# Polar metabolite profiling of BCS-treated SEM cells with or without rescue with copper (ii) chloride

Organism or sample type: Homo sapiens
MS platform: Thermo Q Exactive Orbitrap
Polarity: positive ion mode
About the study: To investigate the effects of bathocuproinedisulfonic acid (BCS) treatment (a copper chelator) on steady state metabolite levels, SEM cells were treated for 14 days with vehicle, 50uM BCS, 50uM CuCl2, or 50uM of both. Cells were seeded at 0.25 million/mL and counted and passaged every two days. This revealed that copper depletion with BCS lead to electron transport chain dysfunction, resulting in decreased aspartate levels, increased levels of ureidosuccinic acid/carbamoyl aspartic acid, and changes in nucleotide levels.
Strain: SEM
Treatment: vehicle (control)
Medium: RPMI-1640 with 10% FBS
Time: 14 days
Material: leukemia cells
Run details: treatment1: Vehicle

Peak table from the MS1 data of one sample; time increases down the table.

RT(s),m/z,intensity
289,193.083,1.6e5
289,158.081,1.1e5
289,234.149,8.3e4
289,179.063,6.5e4
289,124.076,6.1e4
289,235.169,6.0e4
291,165.066,1.0e5
291,206.066,9.7e4
291,410.993,9.3e4
292,162.076,3.9e5
292,245.095,1.6e5
292,184.060,8.0e4
292,365.205,7.4e4
294,187.180,7.7e5
294,353.116,2.6e5
294,414.057,1.9e5
294,233.174,8.6e4
294,233.065,8.5e4
294,102.091,6.1e4
295,545.036,2.2e5
295,243.061,1.0e5
295,205.191,9.1e4
295,165.995,7.4e4
297,243.097,1.4e5
297,215.139,8.7e4
297,301.088,7.8e4
297,382.980,6.2e4
298,279.093,8.8e4
298,312.125,7.7e4
298,434.331,6.9e4
298,326.105,6.7e4
299,103.500,4.4e5
299,123.055,1.9e5
299,124.087,1.5e5
299,413.781,1.5e5
299,414.066,1.4e5
299,80.049,1.2e5
299,148.063,1.0e5
299,413.022,1.0e5
299,168.065,9.6e4
299,170.007,9.0e4
299,139.075,8.3e4
299,141.091,7.7e4
299,115.075,6.4e4
299,253.179,6.1e4
301,183.076,2.3e5
301,245.113,1.2e5
301,414.969,1.0e5
301,225.087,7.9e4
301,354.335,7.8e4
301,135.055,6.2e4
302,506.255,1.1e5
302,403.003,1.0e5
302,198.149,8.9e4
302,167.034,7.2e4
304,89.995,4.8e5
304,212.164,1.3e5
304,461.207,1.2e5
304,398.009,9.5e4
304,336.326,7.4e4
305,157.061,2.2e5
305,400.241,1.4e5
305,132.065,1.4e5
305,604.056,1.2e5
305,237.169,1.1e5
305,442.036,1.0e5
305,254.084,9.2e4
305,172.141,8.5e4
305,302.988,8.1e4
305,382.015,7.4e4
307,248.160,1.2e5
307,381.992,8.2e4
307,138.055,7.1e4
307,245.194,6.0e4
308,124.085,3.0e5
308,176.107,2.7e5
308,176.121,2.5e5
308,176.105,2.4e5
308,414.057,2.2e5
308,174.107,1.3e5
308,114.073,1.3e5
308,413.927,1.2e5
308,419.000,1.1e5
308,393.291,1.1e5
308,152.107,1.0e5
308,207.112,8.6e4
308,157.086,6.5e4
310,562.055,2.1e5
310,403.303,8.7e4
310,249.184,6.6e4
311,111.081,6.2e5
311,572.082,4.7e5
311,90.108,4.4e5
311,140.079,3.7e5
311,118.065,2.4e5
311,169.084,2.0e5
311,178.118,1.4e5
311,131.049,1.3e5
311,217.140,1.2e5
311,186.095,9.2e4
